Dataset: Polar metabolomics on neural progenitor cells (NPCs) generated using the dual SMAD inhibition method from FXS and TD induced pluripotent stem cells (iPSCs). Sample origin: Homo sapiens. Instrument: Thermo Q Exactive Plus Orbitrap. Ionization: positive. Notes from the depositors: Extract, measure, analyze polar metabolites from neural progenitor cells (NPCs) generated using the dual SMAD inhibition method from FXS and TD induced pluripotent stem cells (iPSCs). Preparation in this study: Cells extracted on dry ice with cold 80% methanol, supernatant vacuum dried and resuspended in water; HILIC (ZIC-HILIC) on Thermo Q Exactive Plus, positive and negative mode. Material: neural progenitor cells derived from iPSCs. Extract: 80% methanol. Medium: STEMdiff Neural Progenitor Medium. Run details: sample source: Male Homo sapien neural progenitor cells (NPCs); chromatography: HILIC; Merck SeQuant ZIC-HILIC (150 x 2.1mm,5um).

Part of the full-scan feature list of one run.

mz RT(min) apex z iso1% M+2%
399.748 2.16 4.9e5 - - -
241.165 2.16 4.7e5 - - -
751.948 2.16 3.8e5 - - -
595.697 2.16 3.7e5 - - -
489.816 2.16 2.3e5 - - -
773.624 2.16 2.2e5 - - -
377.233 2.19 6.6e5 - - -
566.011 2.19 6.6e5 3 77 -
161.096 2.19 6.0e5 - - -
454.618 2.19 6.0e5 - - -
828.511 2.19 5.4e5 - - -
522.355 2.19 5.2e5 - - -
379.249 2.19 4.5e5 - - -
780.589 2.19 3.2e5 - - -
730.571 2.19 2.2e5 - - -
663.896 2.21 6.8e5 2 104 -
86.941 2.21 6.5e5 - - -
936.565 2.21 5.1e5 2 83 -
674.749 2.21 3.9e5 3 78 -
463.283 2.21 3.2e5 - - -
480.309 2.21 3.0e5 - - -
478.628 2.21 2.5e5 - - -
412.746 2.21 2.3e5 - - -
648.380 2.23 6.8e5 1 54 -
77.269 2.23 4.5e5 - - -
79.715 2.23 4.5e5 - - -
74.823 2.23 4.4e5 - - -
564.359 2.23 4.3e5 - - -
86.997 2.23 4.3e5 - - -
89.387 2.23 4.3e5 - - -
504.319 2.23 4.3e5 - - -
82.161 2.23 3.8e5 - - -
77.156 2.23 3.5e5 - - -
89.443 2.23 3.4e5 - - -
677.393 2.23 2.7e5 - - -
87.052 2.23 2.3e5 - - -
528.998 2.26 6.5e5 - - -
768.470 2.26 6.1e5 - - -
752.451 2.26 6.0e5 - - -
507.979 2.26 6.0e5 - - -
729.935 2.26 5.6e5 - - -
708.424 2.26 5.1e5 - - -
604.354 2.26 4.8e5 - - -
576.345 2.26 4.7e5 - - -
463.618 2.26 4.7e5 - - -
215.128 2.26 4.3e5 - - -
72.377 2.26 4.0e5 - - -
526.332 2.26 3.0e5 - - -
894.044 2.26 2.9e5 - - -
814.687 2.26 2.4e5 - - -
543.674 2.28 5.7e5 - - -
520.333 2.28 5.1e5 - - -
179.107 2.28 5.0e5 - - -
753.795 2.28 4.4e5 - - -
560.329 2.28 4.3e5 - - -
686.411 2.28 3.8e5 - - -
180.102 2.28 2.6e5 - - -
812.496 2.28 2.5e5 3 169 -
679.074 2.28 2.1e5 - - -
211.180 2.28 2.0e5 - - -
432.280 2.30 5.5e5 - - -
783.145 2.30 5.3e5 - - -
798.491 2.30 5.1e5 - - -
769.139 2.30 4.8e5 - - -
476.306 2.30 4.7e5 - - -
509.802 2.30 4.2e5 - - -
680.419 2.30 3.8e5 - - -
723.100 2.30 3.4e5 3 77 -
695.093 2.30 3.2e5 - - -
752.786 2.30 2.9e5 - - -
177.127 2.30 2.8e5 - - -
696.899 2.30 2.1e5 - - -
531.816 2.33 6.3e5 2 69 -
487.790 2.33 6.0e5 - - -
739.119 2.33 4.9e5 1 56 -
554.331 2.33 3.7e5 - - -
738.111 2.33 3.5e5 - - -
754.465 2.33 3.1e5 - - -
313.321 2.33 2.7e5 - - -
695.762 2.33 2.6e5 - - -
709.769 2.35 4.4e5 3 109 -
739.790 2.35 3.8e5 3 73 -
430.265 2.35 3.0e5 - - -
767.459 2.35 2.2e5 - - -
305.136 2.37 6.6e5 - - -
215.154 2.37 5.0e5 - - -
797.820 2.37 4.3e5 - - -
133.086 2.37 3.9e5 - - -
89.060 2.37 3.0e5 - - -
296.243 2.37 2.5e5 - - -
231.120 2.37 2.2e5 - - -
651.067 2.37 2.0e5 - - -
370.225 2.40 4.5e5 - - -
813.683 2.40 4.4e5 - - -
219.113 2.40 4.3e5 - - -
680.752 2.40 4.1e5 - - -
212.164 2.40 2.8e5 - - -
783.814 2.40 2.7e5 - - -
327.144 2.40 2.7e5 - - -
149.096 2.40 1.3e5 - - -
283.175 2.42 6.2e5 - - -
281.138 2.44 6.5e5 - - -
105.070 2.44 6.3e5 - - -
85.029 2.44 6.0e5 - - -
342.172 2.44 5.8e5 - - -
196.097 2.44 5.6e5 - - -
176.074 2.44 5.5e5 - - -
132.081 2.44 4.9e5 - - -
402.212 2.44 4.3e5 - - -
650.337 2.44 3.9e5 - - -
118.065 2.44 3.4e5 - - -
403.122 2.44 3.4e5 - - -
256.175 2.44 3.1e5 - - -
425.104 2.44 2.6e5 - - -
192.160 2.44 2.6e5 - - -
330.191 2.44 2.5e5 - - -
370.203 2.44 2.5e5 - - -
324.149 2.44 2.2e5 - - -
183.102 2.44 1.9e5 - - -
232.227 2.47 4.8e5 - - -
490.286 2.47 3.8e5 - - -
298.347 2.47 2.1e5 - - -
448.180 2.47 1.9e5 - - -
372.238 2.47 1.5e5 - - -
780.551 2.49 1.8e5 - - -
91.030 2.49 1.3e5 - - -
134.071 2.56 1.2e5 - - -
190.053 2.59 3.9e5 - - -
454.293 2.59 8.4e4 - - -
756.588 2.59 6.8e4 - - -
181.026 2.61 1.6e5 - - -
95.086 2.61 9.2e4 - - -
162.058 2.63 4.2e5 - - -
388.393 2.63 9.1e4 - - -
203.184 2.63 6.2e4 - - -
172.097 2.66 1.1e5 - - -
182.190 2.66 8.5e4 - - -
87.056 2.68 9.8e4 - - -
154.086 2.68 9.0e4 - - -
139.018 2.68 7.1e4 - - -
178.108 2.68 5.7e4 - - -
235.117 2.71 4.6e4 - - -
398.232 2.73 2.3e5 - - -
262.113 2.73 1.5e5 - - -
138.091 2.73 1.2e5 - - -
164.093 2.73 7.2e4 - - -
143.118 2.73 7.2e4 - - -
101.116 2.73 7.0e4 - - -
349.183 2.73 6.8e4 - - -
200.201 2.73 6.8e4 - - -
250.086 2.78 3.0e5 - - -
332.315 2.78 2.2e5 - - -
172.133 2.78 2.0e5 - - -
380.241 2.78 1.7e5 - - -
137.071 2.78 9.9e4 - - -
300.202 2.78 6.2e4 - - -
173.128 2.78 5.3e4 - - -
128.144 2.78 5.1e4 - - -
680.480 2.78 5.0e4 - - -
146.980 2.80 5.3e5 - - -
100.076 2.80 3.1e5 - - -
143.082 2.80 1.3e5 - - -
83.082 2.80 1.2e5 - - -
193.095 2.80 1.1e5 - - -
140.071 2.80 7.7e4 - - -
322.259 2.80 7.7e4 - - -
188.176 2.80 7.6e4 - - -
185.128 2.80 7.4e4 - - -
135.067 2.80 6.1e4 - - -
153.091 2.80 6.1e4 - - -
151.096 2.83 6.2e5 - - -
192.138 2.83 2.7e5 - - -
168.123 2.83 1.6e5 - - -
409.183 2.83 9.6e4 - - -
175.090 2.83 7.2e4 - - -
148.097 2.83 6.7e4 - - -
383.217 2.85 8.9e4 - - -
560.471 2.85 7.1e4 - - -
488.394 2.87 9.9e4 - - -
116.053 2.87 9.0e4 - - -
217.107 2.87 9.0e4 - - -
235.080 2.87 8.9e4 - - -
231.207 2.90 2.7e5 - - -
171.186 2.90 1.3e5 - - -
202.108 2.90 1.0e5 - - -
193.108 2.90 6.4e4 - - -
235.111 2.90 5.8e4 - - -
91.055 2.92 2.9e5 - - -
269.099 2.92 2.9e5 - - -
260.186 2.92 1.2e5 - - -
91.052 2.92 1.1e5 - - -
240.268 2.92 7.4e4 - - -
281.116 2.94 1.6e5 - - -
362.211 2.94 9.6e4 - - -
280.162 2.94 7.2e4 - - -
138.055 2.94 7.1e4 - - -
105.074 2.94 5.3e4 - - -
281.207 2.97 1.2e5 - - -
151.087 2.97 1.1e5 - - -
516.427 2.99 1.4e5 - - -
